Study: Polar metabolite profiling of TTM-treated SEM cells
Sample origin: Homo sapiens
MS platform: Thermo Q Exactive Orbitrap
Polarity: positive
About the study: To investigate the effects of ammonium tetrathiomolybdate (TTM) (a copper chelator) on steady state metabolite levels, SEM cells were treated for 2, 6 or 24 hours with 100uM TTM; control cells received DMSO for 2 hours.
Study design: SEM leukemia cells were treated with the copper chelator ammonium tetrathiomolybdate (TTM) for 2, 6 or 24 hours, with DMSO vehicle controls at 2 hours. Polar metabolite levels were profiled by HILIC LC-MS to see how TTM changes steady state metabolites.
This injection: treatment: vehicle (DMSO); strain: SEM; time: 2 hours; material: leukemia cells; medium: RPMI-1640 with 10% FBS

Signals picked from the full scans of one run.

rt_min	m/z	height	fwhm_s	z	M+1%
0.96	237.197	3.1e6	97	1	15
1.17	122.097	2.7e6	48	-	-
1.34	790.563	4.7e6	14	1	44
1.34	904.593	3.0e6	13	1	47
1.34	836.546	1.9e6	12	1	53
1.34	906.607	1.7e6	14	1	51
1.34	838.561	1.6e6	12	1	54
1.36	627.536	1.5e6	13	1	44
1.36	788.546	1.4e6	10	1	45
1.36	880.591	1.2e6	16	1	45
1.36	778.575	1.1e6	38	-	-
1.36	902.397	9.8e5	10	1	68
1.38	84.508	2.6e6	20	-	-
1.38	854.570	2.4e6	14	1	52
1.38	87.399	2.4e6	13	-	-
1.38	724.529	2.3e6	23	1	56
1.38	538.521	1.6e6	14	1	37
1.38	87.398	1.4e6	18	-	-
1.38	84.507	1.4e6	5	-	-
1.38	804.553	1.3e6	15	-	-
1.38	654.333	1.2e6	12	1	36
1.38	751.546	1.2e6	23	-	-
1.38	776.556	1.1e6	35	1	62
1.38	722.512	1.1e6	18	1	41
1.40	768.554	4.0e6	33	1	51
1.40	766.539	2.6e6	23	1	48
1.40	856.585	2.0e6	15	1	55
1.40	830.571	1.8e6	16	1	49
1.40	695.360	1.3e6	14	1	41
1.40	748.527	1.3e6	23	1	53
1.42	810.602	1.7e7	22	1	50
1.42	759.574	1.6e7	21	-	-
1.42	808.586	1.6e7	20	1	50
1.42	784.586	1.4e7	23	1	52
1.42	832.587	9.2e6	17	1	53
1.42	782.571	9.1e6	20	1	47
1.42	812.617	8.8e6	26	-	-
1.42	806.571	8.3e6	17	1	52
1.42	834.602	8.0e6	18	1	47
1.42	836.616	3.6e6	23	1	50
1.42	780.556	3.1e6	17	1	48
1.42	756.555	3.0e6	21	1	57
1.42	815.637	3.0e6	33	1	38
1.42	796.622	2.6e6	29	1	47
1.42	794.606	2.4e6	21	1	59
1.42	700.573	2.3e6	20	-	-
1.42	768.591	2.0e6	24	-	-
1.42	838.633	1.8e6	25	1	52
1.42	792.555	1.8e6	25	1	50
1.42	81.394	1.7e6	20	-	-
1.42	84.621	1.4e6	24	-	-
1.42	844.653	1.3e6	37	-	-
1.42	87.511	1.2e6	23	-	-
1.42	84.285	1.1e6	20	-	-
1.42	87.624	1.1e6	29	-	-
1.42	858.600	1.1e6	16	1	49
1.42	674.288	1.0e6	10	1	26
1.44	730.540	5.5e6	20	1	50
1.44	770.569	1.8e6	37	1	48
1.44	798.601	1.0e6	18	1	62
1.44	731.607	9.8e5	40	-	-
1.46	744.555	5.0e6	33	1	49
1.46	772.586	3.8e6	24	1	47
1.46	766.574	1.1e6	20	1	64
1.48	760.586	8.0e7	32	1	47
1.48	786.602	6.7e7	28	1	50
1.48	732.555	4.2e7	23	1	46
1.48	788.616	3.7e7	36	1	45
1.48	758.570	3.2e7	22	-	-
1.48	703.576	2.3e7	32	1	42
1.48	746.607	7.6e6	31	1	43
1.48	718.576	6.5e6	28	1	50
1.48	746.571	6.2e6	36	1	51
1.48	706.539	6.0e6	21	1	39
1.48	814.633	5.5e6	35	-	-
1.48	813.621	4.0e6	29	-	-
1.48	752.559	3.8e6	38	1	51
1.48	744.592	3.4e6	26	1	46
1.48	774.601	3.2e6	31	1	45
1.48	704.526	2.8e6	20	1	46
1.48	772.622	2.8e6	33	1	46
1.48	750.543	2.6e6	25	-	-
1.48	718.540	2.1e6	32	1	52
1.48	770.606	2.0e6	21	1	44
1.48	862.628	1.6e6	31	1	48
1.48	399.251	1.3e6	22	1	26
1.48	800.617	1.3e6	32	1	55
1.48	792.591	1.2e6	18	1	59
1.48	794.569	1.2e6	21	-	-
1.48	726.544	9.9e5	35	1	51
1.48	769.595	9.9e5	24	-	-
1.50	393.287	1.5e7	23	1	24
1.50	421.318	4.0e6	21	-	-
1.50	701.557	1.6e6	24	1	40
1.52	434.313	9.3e6	21	-	-
1.52	774.638	3.2e6	38	1	43
1.52	716.560	1.6e6	25	-	-
1.52	675.544	1.4e6	23	1	45
1.54	376.260	7.5e6	21	1	21
1.54	442.038	3.0e6	15	1	21
